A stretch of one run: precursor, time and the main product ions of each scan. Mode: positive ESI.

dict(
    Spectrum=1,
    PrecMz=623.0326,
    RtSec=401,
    peakList={393.964: 15, 455.984: 16, 475.989: 14, 477.986: 30, 540.004: 80, 558.016: 21, 620.411: 53, 620.912: 41, 621.411: 12, 623.031: 100}
)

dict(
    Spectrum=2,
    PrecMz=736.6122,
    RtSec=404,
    peakList={144.077: 2, 236.133: 13, 456.364: 5, 474.375: 36, 475.379: 10, 476.382: 2, 480.365: 4, 498.376: 14, 499.379: 4, 736.612: 100}
)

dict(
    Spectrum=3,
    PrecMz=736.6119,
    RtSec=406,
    peakList={144.078: 2, 236.133: 13, 456.364: 5, 474.375: 35, 475.378: 11, 476.382: 2, 480.365: 4, 498.376: 14, 499.379: 4, 736.611: 100}
)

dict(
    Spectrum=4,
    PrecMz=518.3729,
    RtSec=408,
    peakList={104.078: 27, 176.048: 8, 184.052: 73, 305.118: 35, 306.119: 8, 361.184: 100, 362.189: 32, 417.247: 47, 418.248: 12, 473.315: 29}
)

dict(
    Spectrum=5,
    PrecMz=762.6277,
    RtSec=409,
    peakList={163.986: 19, 184.053: 30, 498.376: 18, 500.391: 25, 618.457: 18, 672.527: 36, 759.480: 13, 759.596: 28, 760.601: 11, 762.627: 100}
)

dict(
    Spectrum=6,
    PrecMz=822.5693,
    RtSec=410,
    peakList={184.053: 100, 185.057: 6, 762.628: 8, 822.576: 13}
)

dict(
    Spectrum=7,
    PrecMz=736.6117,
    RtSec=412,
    peakList={236.133: 14, 456.363: 6, 474.375: 38, 475.378: 11, 480.365: 5, 498.375: 15, 499.379: 5, 595.471: 20, 596.475: 9, 736.611: 100}
)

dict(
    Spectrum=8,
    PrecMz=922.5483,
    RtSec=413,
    peakList={163.986: 10, 205.999: 15, 290.027: 31, 308.039: 18, 326.051: 100, 597.482: 10, 619.468: 11, 717.449: 12, 758.592: 10, 922.547: 42}
)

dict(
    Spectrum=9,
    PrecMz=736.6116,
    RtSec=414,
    peakList={236.133: 13, 456.364: 6, 474.375: 39, 475.379: 11, 480.365: 4, 498.376: 14, 499.379: 4, 595.472: 10, 596.475: 5, 736.611: 100}
)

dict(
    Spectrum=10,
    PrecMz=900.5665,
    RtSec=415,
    peakList={152.048: 5, 184.052: 8, 220.019: 5, 307.093: 19, 597.486: 100, 598.492: 45, 599.494: 12, 736.617: 7, 758.590: 10, 816.520: 6}
)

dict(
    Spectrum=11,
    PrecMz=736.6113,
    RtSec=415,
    peakList={236.133: 12, 456.364: 5, 474.375: 37, 475.378: 11, 480.364: 4, 498.375: 14, 499.379: 5, 595.470: 6, 596.474: 3, 736.611: 100}
)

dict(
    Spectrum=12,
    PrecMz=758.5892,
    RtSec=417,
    peakList={184.053: 100, 236.135: 10, 498.376: 15, 500.390: 21, 575.501: 9, 671.523: 90, 672.528: 44, 673.532: 11, 684.554: 16, 758.592: 65}
)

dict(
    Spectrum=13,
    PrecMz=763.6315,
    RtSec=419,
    peakList={184.053: 16, 236.133: 23, 480.366: 10, 498.375: 36, 499.379: 13, 500.391: 60, 501.395: 19, 673.529: 13, 760.601: 13, 763.630: 100}
)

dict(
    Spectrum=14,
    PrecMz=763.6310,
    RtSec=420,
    peakList={184.052: 14, 236.133: 20, 498.375: 37, 499.378: 11, 500.391: 56, 501.394: 14, 575.500: 10, 673.528: 16, 760.602: 14, 763.631: 100}
)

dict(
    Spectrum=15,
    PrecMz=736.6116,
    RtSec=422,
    peakList={144.077: 2, 236.133: 13, 456.364: 5, 474.375: 37, 475.378: 11, 476.382: 2, 480.364: 5, 498.376: 14, 499.379: 4, 736.611: 100}
)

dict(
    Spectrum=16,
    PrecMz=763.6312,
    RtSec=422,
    peakList={184.053: 13, 236.133: 19, 480.365: 10, 498.377: 36, 499.380: 10, 500.391: 57, 501.395: 15, 673.530: 14, 760.603: 15, 763.631: 100}
)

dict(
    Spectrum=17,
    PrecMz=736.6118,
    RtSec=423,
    peakList={144.078: 2, 236.133: 13, 456.364: 5, 474.375: 36, 475.378: 10, 476.381: 2, 480.364: 4, 498.376: 14, 499.378: 4, 736.611: 100}
)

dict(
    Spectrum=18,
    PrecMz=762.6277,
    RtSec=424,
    peakList={184.053: 17, 236.134: 10, 498.375: 18, 500.391: 26, 501.396: 8, 672.527: 24, 673.531: 6, 759.597: 15, 760.602: 8, 762.628: 100}
)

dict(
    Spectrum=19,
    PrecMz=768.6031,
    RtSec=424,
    peakList={145.077: 27, 231.193: 38, 243.195: 62, 260.223: 89, 261.207: 100, 278.234: 34, 570.525: 55, 588.534: 62, 589.537: 32, 765.644: 48}
)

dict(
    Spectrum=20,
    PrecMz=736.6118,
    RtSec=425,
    peakList={144.078: 2, 236.133: 14, 456.363: 6, 457.368: 2, 474.375: 38, 475.378: 11, 480.364: 4, 498.375: 15, 499.378: 5, 736.611: 100}
)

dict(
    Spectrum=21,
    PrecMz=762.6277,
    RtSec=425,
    peakList={184.053: 15, 236.133: 9, 498.376: 19, 500.391: 26, 501.393: 7, 575.501: 6, 672.527: 21, 759.596: 15, 760.606: 6, 762.627: 100}
)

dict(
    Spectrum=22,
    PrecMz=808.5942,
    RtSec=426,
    peakList={146.958: 64, 601.520: 18, 602.518: 8, 623.502: 58, 624.505: 22, 625.507: 9, 747.496: 47, 748.498: 21, 806.571: 67, 808.594: 100}
)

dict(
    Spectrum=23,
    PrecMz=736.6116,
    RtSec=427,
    peakList={144.078: 2, 236.133: 13, 456.364: 6, 474.375: 37, 475.378: 11, 476.382: 2, 480.364: 4, 498.375: 14, 499.379: 5, 736.611: 100}
)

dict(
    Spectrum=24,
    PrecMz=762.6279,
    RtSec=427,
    peakList={184.053: 13, 236.134: 10, 498.377: 17, 499.379: 5, 500.391: 25, 501.394: 8, 672.526: 18, 759.597: 15, 760.602: 6, 762.627: 100}
)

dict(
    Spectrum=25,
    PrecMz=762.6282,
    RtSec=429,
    peakList={184.053: 11, 236.133: 9, 498.376: 18, 500.391: 26, 501.395: 8, 575.504: 5, 672.527: 17, 759.596: 12, 760.604: 5, 762.628: 100}
)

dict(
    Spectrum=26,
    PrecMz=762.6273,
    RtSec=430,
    peakList={184.053: 10, 236.133: 12, 498.376: 19, 499.378: 6, 500.392: 30, 501.396: 9, 672.527: 15, 759.595: 13, 760.602: 6, 762.627: 100}
)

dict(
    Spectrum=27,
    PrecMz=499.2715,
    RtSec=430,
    peakList={122.069: 8, 124.019: 9, 162.976: 10, 176.047: 12, 181.064: 9, 236.133: 14, 457.219: 8, 497.271: 9, 497.376: 8, 499.271: 100}
)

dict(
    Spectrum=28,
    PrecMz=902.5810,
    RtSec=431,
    peakList={188.071: 6, 220.019: 8, 305.968: 4, 599.503: 100, 600.506: 43, 601.509: 10, 818.534: 6}
)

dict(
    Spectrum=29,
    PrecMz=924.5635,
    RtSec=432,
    peakList={206.001: 15, 290.027: 38, 308.041: 14, 326.050: 100, 599.501: 9, 621.488: 13, 719.465: 13, 758.595: 8, 888.540: 8, 924.560: 47}
)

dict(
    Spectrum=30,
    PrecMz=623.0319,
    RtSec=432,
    peakList={331.943: 13, 393.961: 19, 413.969: 14, 415.966: 15, 455.983: 15, 475.987: 17, 477.985: 34, 540.004: 95, 558.017: 28, 623.031: 100}
)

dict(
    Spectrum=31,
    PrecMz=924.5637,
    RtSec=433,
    peakList={163.986: 7, 206.000: 15, 290.027: 39, 308.039: 14, 326.050: 100, 327.053: 10, 599.505: 9, 621.485: 11, 719.466: 12, 924.563: 41}
)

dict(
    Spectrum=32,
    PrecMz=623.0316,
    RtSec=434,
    peakList={331.943: 11, 393.961: 17, 415.964: 10, 455.985: 19, 475.991: 18, 477.983: 37, 540.004: 88, 541.003: 13, 558.016: 25, 623.031: 100}
)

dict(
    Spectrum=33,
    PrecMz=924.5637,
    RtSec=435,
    peakList={163.986: 10, 205.999: 12, 290.027: 32, 308.038: 11, 326.050: 100, 327.053: 10, 599.503: 10, 621.483: 11, 719.460: 12, 924.565: 43}
)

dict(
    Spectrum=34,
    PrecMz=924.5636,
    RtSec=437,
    peakList={163.987: 11, 206.001: 13, 290.027: 29, 308.038: 14, 326.051: 100, 621.484: 10, 719.464: 10, 760.492: 19, 782.483: 8, 924.562: 31}
)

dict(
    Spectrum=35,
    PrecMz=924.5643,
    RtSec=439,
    peakList={163.985: 15, 206.000: 13, 290.027: 33, 308.038: 13, 326.051: 100, 619.467: 12, 621.486: 11, 760.493: 24, 782.471: 14, 924.564: 34}
)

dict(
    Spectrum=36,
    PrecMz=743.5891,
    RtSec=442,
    peakList={234.205: 18, 235.210: 5, 544.506: 9, 562.515: 5, 597.487: 10, 598.489: 25, 599.493: 100, 600.498: 18, 601.520: 14, 603.532: 9}
)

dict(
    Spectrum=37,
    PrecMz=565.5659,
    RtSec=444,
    peakList={281.282: 23, 282.266: 98, 283.270: 19, 299.293: 24, 309.314: 17, 310.299: 100, 311.301: 25, 327.325: 28, 328.327: 5, 565.567: 9}
)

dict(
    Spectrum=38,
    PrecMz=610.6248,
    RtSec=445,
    peakList={281.280: 29, 282.266: 100, 283.270: 19, 299.294: 48, 300.297: 11, 309.315: 27, 310.300: 83, 311.304: 18, 327.326: 44, 565.567: 30}
)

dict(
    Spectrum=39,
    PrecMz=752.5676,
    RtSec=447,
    peakList={184.052: 9, 488.387: 6, 599.505: 9, 637.487: 5, 671.523: 32, 684.558: 10, 749.006: 6, 750.020: 5, 750.626: 24, 752.566: 100}
)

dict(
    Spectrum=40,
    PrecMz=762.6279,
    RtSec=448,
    peakList={120.940: 10, 163.986: 22, 236.133: 10, 498.376: 17, 500.391: 26, 619.470: 16, 672.527: 12, 759.597: 8, 760.493: 12, 762.628: 100}
)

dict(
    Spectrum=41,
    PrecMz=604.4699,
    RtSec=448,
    peakList={176.049: 3, 301.204: 3, 304.250: 2, 326.233: 3, 365.093: 3, 601.413: 2, 601.476: 3, 601.528: 17, 602.528: 11, 604.469: 100}
)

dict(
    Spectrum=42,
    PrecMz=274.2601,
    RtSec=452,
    peakList={70.030: 6, 84.051: 5, 88.045: 12, 106.058: 11, 107.057: 5, 230.130: 7, 254.238: 5, 256.250: 18, 274.260: 100}
)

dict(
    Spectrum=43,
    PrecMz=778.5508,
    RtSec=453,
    peakList={184.053: 100, 185.056: 6}
)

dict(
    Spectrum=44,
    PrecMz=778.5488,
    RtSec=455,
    peakList={184.053: 100, 185.056: 6}
)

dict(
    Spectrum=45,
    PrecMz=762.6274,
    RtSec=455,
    peakList={236.133: 10, 480.364: 6, 482.379: 5, 498.375: 18, 499.379: 6, 500.391: 28, 501.393: 9, 672.526: 6, 759.594: 5, 762.626: 100}
)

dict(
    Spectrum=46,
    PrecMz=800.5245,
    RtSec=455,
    peakList={86.065: 14, 146.958: 89, 248.222: 19, 595.472: 29, 596.474: 12, 617.454: 100, 618.455: 45, 741.448: 63, 742.452: 30, 800.526: 82}
)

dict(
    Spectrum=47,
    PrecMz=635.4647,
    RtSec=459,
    peakList={176.052: 4, 301.198: 7, 310.301: 4, 335.250: 7, 357.233: 8, 632.539: 3, 633.360: 3, 633.434: 3, 633.530: 3, 635.464: 100}
)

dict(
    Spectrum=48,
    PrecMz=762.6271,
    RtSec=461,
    peakList={236.133: 10, 480.365: 4, 482.381: 4, 498.375: 16, 499.379: 6, 500.390: 27, 501.395: 7, 672.526: 11, 759.596: 9, 762.626: 100}
)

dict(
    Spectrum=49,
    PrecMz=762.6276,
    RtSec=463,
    peakList={236.133: 10, 482.380: 4, 498.375: 16, 499.379: 6, 500.391: 25, 501.395: 8, 672.526: 12, 759.595: 10, 760.603: 4, 762.627: 100}
)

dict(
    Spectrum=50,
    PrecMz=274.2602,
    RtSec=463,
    peakList={88.046: 8, 91.023: 4, 102.059: 6, 106.058: 11, 218.092: 5, 230.231: 7, 254.231: 9, 256.249: 21, 257.252: 4, 274.260: 100}
)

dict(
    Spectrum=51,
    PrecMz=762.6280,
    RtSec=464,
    peakList={236.132: 8, 480.363: 4, 482.381: 4, 498.375: 17, 499.378: 5, 500.391: 25, 501.395: 8, 672.528: 12, 759.597: 9, 762.628: 100}
)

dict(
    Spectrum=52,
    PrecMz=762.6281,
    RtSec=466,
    peakList={236.134: 12, 480.364: 4, 498.376: 19, 499.379: 7, 500.391: 27, 501.394: 8, 672.529: 11, 759.596: 8, 760.604: 4, 762.627: 100}
)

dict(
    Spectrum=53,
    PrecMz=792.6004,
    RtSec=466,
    peakList={184.052: 1, 736.611: 2, 737.619: 1, 792.600: 100}
)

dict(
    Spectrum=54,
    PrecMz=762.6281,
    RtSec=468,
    peakList={236.133: 9, 480.364: 5, 482.379: 4, 498.376: 16, 499.379: 6, 500.391: 26, 501.395: 8, 502.405: 3, 759.597: 3, 762.628: 100}
)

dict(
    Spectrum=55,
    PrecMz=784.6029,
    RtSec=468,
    peakList={184.053: 100, 185.056: 11, 186.057: 5, 697.540: 17, 698.543: 9, 784.604: 15}
)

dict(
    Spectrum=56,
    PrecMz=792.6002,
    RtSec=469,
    peakList={736.607: 1, 792.600: 100}
)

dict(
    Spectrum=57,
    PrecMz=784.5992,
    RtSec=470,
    peakList={184.053: 100, 185.056: 12, 186.057: 5, 697.540: 38, 698.544: 18, 699.547: 6, 710.577: 4, 784.610: 29}
)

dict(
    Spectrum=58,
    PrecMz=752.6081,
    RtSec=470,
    peakList={245.212: 23, 262.237: 100, 263.241: 24, 328.310: 17, 572.537: 32, 574.554: 17, 595.472: 19, 671.526: 47, 750.625: 67, 752.600: 20}
)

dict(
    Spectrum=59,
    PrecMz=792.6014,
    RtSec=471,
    peakList={184.052: 1, 474.376: 1, 482.304: 1, 736.614: 1, 737.614: 1, 792.601: 100}
)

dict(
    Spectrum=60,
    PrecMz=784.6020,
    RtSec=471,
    peakList={184.053: 100, 185.056: 8, 697.541: 25, 698.542: 11, 699.550: 4, 784.609: 22}
)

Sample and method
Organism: Amanita pachycolea
Mass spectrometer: impact HD
Material: mushroom fruiting body tissue
Extract: methanol
Setting: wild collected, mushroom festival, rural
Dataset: Mount Pisgah Mushrooms 2019 Samples
